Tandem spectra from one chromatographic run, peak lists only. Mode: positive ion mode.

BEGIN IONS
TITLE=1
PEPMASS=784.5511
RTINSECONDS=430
122.0981 100
123.1109 6
124.0889 14
219.2041 6
287.1548 13
307.1161 5
341.3413 6
410.1001 6
440.2057 7
551.3306 8
607.4011 9
608.3984 4
645.6249 5
663.4261 4
665.4364 5
685.4305 5
703.9606 6
781.5500 7
END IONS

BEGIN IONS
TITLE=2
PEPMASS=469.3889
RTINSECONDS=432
176.1525 7
215.1830 5
272.1472 9
288.2027 5
311.2960 5
314.2155 7
368.3447 5
400.2200 5
428.3694 5
467.3165 6
469.3871 100
END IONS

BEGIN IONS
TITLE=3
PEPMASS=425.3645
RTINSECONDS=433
270.1835 5
423.3102 3
425.3606 100
END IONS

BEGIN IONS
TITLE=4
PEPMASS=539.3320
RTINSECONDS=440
158.9716 5
184.0821 7
196.0760 4
260.1667 11
264.0487 4
268.1663 4
269.0229 4
270.1846 4
286.1721 7
287.1866 8
288.2078 6
302.1759 11
305.2751 4
399.3154 3
419.3414 5
440.9273 3
441.2219 14
442.2084 9
482.2188 5
492.3918 4
496.4229 4
497.2815 100
497.4400 4
498.2860 26
499.2811 11
500.3365 4
509.0794 9
523.4168 5
537.2617 6
537.3962 10
539.3381 20
END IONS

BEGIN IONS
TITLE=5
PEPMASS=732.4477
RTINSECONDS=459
146.0648 6
175.0124 5
184.0721 5
191.1425 12
200.1122 6
201.1008 7
212.1087 5
241.1495 5
258.1533 20
259.1557 7
260.1609 7
274.1807 8
286.1830 9
288.1982 7
313.1772 5
320.1415 6
328.3248 6
338.1216 12
347.1356 5
350.3376 7
370.1278 6
382.1434 5
426.1779 19
447.3550 6
452.1906 5
470.2166 12
471.2186 5
508.2580 7
510.2739 8
526.2706 66
527.2891 9
608.2815 6
663.2174 8
676.3813 7
704.0779 6
732.4422 100
END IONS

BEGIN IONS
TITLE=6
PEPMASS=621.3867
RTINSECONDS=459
94.9568 4
260.1687 4
263.1972 5
264.1938 6
286.1830 6
313.1782 100
314.1869 8
315.1776 12
340.2229 4
527.4056 5
546.3686 4
553.3878 27
554.4023 4
555.4076 4
577.3386 7
612.6439 6
617.4811 7
619.3749 10
END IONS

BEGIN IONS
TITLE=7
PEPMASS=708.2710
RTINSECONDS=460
279.1195 3
299.0226 6
315.0533 4
317.0308 4
333.0612 10
383.0801 6
433.1175 3
434.1209 4
435.1133 4
595.1361 4
651.2086 16
652.2017 8
653.1980 7
667.2352 100
668.2416 32
668.7310 5
669.2333 38
670.2283 12
671.2162 3
685.2497 6
687.2475 3
END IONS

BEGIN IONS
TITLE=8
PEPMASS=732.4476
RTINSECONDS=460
146.0641 10
148.1204 10
174.0517 9
184.0900 11
193.0877 12
226.9479 14
240.1299 18
241.1451 22
251.0429 13
258.1358 9
259.1497 13
260.1674 9
261.1657 9
286.1788 12
287.1854 29
288.1960 14
302.1635 9
307.1142 16
308.0979 11
370.1063 28
385.1504 10
426.1800 25
459.2477 14
470.1937 18
488.2401 9
508.2690 11
526.2699 100
527.2602 27
528.2774 9
574.2615 13
620.5548 9
676.3844 14
677.3706 10
714.4293 11
728.4970 9
729.3800 10
END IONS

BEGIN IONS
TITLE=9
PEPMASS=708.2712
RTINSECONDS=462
197.0404 8
224.0612 7
226.9519 7
260.2910 6
261.1658 11
286.1710 6
299.0205 18
300.0213 6
300.3161 8
333.0704 9
335.0394 7
361.0627 8
383.0932 14
384.0880 12
400.1294 7
405.0080 9
415.1069 23
433.1039 17
448.9658 8
473.0369 9
510.2861 7
556.0785 6
562.5908 7
611.1697 8
611.4586 8
651.1903 17
652.2029 8
653.1992 9
667.2341 100
668.2404 32
669.2321 46
670.2382 12
671.2125 8
685.2513 11
687.2466 7
708.2755 8
END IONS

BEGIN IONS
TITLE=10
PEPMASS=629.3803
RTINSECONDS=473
130.1569 76
188.0985 42
265.9570 69
387.1673 56
448.3854 100
626.3691 31
END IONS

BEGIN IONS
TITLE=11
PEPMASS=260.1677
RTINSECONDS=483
130.0600 4
133.0510 3
146.0613 5
147.0681 13
149.0523 2
154.0663 2
158.0563 2
159.0688 4
160.0733 3
161.0506 2
162.0471 2
163.0629 3
175.0612 32
186.0558 7
188.0661 6
189.0782 3
202.0868 3
212.0978 2
244.1162 2
258.1507 6
260.1640 100
END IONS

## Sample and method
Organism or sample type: Pseudomonas aeruginosa
Instrument: microTOF LC
Preparation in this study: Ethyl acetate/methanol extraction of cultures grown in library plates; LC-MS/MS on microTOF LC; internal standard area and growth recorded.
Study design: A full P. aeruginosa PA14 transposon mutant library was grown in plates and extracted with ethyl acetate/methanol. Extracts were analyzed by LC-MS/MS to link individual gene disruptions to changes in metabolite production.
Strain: PA14
Genotype: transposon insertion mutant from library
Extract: ethyl acetate/methanol
Project: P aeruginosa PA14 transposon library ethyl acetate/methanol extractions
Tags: proteomics
Repository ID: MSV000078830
